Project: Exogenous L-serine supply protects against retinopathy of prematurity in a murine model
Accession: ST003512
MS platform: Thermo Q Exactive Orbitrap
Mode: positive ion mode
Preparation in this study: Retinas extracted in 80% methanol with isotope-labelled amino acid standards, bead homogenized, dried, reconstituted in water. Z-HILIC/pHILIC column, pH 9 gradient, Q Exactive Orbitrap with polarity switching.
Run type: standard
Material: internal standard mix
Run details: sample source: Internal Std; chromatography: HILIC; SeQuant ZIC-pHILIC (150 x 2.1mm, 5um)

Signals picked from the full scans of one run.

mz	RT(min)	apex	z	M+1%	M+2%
250.8909	21.80	3.4e5	1	2	7
168.9455	21.80	3.1e5	-	-	-
184.9194	21.80	2.4e5	-	-	-
290.8832	21.80	2.3e5	-	-	-
274.9092	21.80	2.3e5	-	-	-
356.8548	21.80	1.1e5	1	5	-
340.8809	21.80	9.7e4	-	-	-
396.8474	21.87	7.8e4	-	-	-
128.9800	21.87	5.9e4	-	-	-
103.9554	22.03	7.7e4	-	-	-
103.9554	22.26	8.0e4	-	-	-
103.9554	22.36	7.0e4	-	-	-
147.1124	22.40	5.9e5	1	5	-
130.0861	22.40	3.7e5	1	6	-
84.0812	22.43	2.6e5	1	4	2
155.1266	22.43	2.1e5	-	-	-
137.1032	22.45	1.1e5	-	-	-
90.0950	22.47	9.5e4	-	-	-
138.1051	22.56	6.1e4	-	-	-
175.1184	22.59	6.9e6	1	6	-
130.0973	22.59	8.7e4	-	-	-
184.1297	22.59	7.0e4	-	-	-
116.0707	22.59	6.1e4	-	-	-
184.1234	22.61	2.5e5	-	-	-
158.0920	22.61	8.8e4	1	7	-
176.1156	22.61	7.7e4	1	6	-
185.1266	22.63	6.5e6	1	0	-
167.1032	22.70	6.9e4	-	-	-
185.1726	22.70	5.9e4	-	-	-
124.0869	22.73	7.6e4	-	-	-
103.9554	22.96	6.7e4	-	-	-
103.9555	23.09	6.5e4	-	-	-
189.1592	23.14	8.3e4	-	-	-
246.1806	23.30	5.3e5	1	11	-
161.1281	23.35	3.9e5	1	6	-
103.9555	23.37	7.4e4	-	-	-
103.9555	23.58	6.8e4	-	-	-
103.9555	23.76	6.3e4	-	-	-
106.0865	24.13	5.3e5	-	-	-
150.1121	24.13	4.8e5	-	-	-
160.9010	24.13	3.2e5	-	-	-
104.1072	24.13	2.2e5	-	-	-
94.9300	24.13	1.8e5	-	-	-
139.0500	24.13	1.5e5	-	-	-
118.0863	24.13	1.3e5	-	-	-
134.1174	24.13	1.2e5	-	-	-
132.1017	24.13	9.6e4	-	-	-
102.0916	24.13	9.2e4	-	-	-
148.0964	24.13	8.2e4	-	-	-
69.0453	24.13	7.4e4	-	-	-
146.0921	24.13	7.4e4	-	-	-
76.0763	24.13	6.2e4	-	-	-
103.9555	24.15	6.4e4	-	-	-
103.9554	24.31	6.6e4	-	-	-
103.9555	24.41	6.8e4	-	-	-
103.9554	24.50	7.0e4	-	-	-
103.9555	24.84	5.8e4	-	-	-
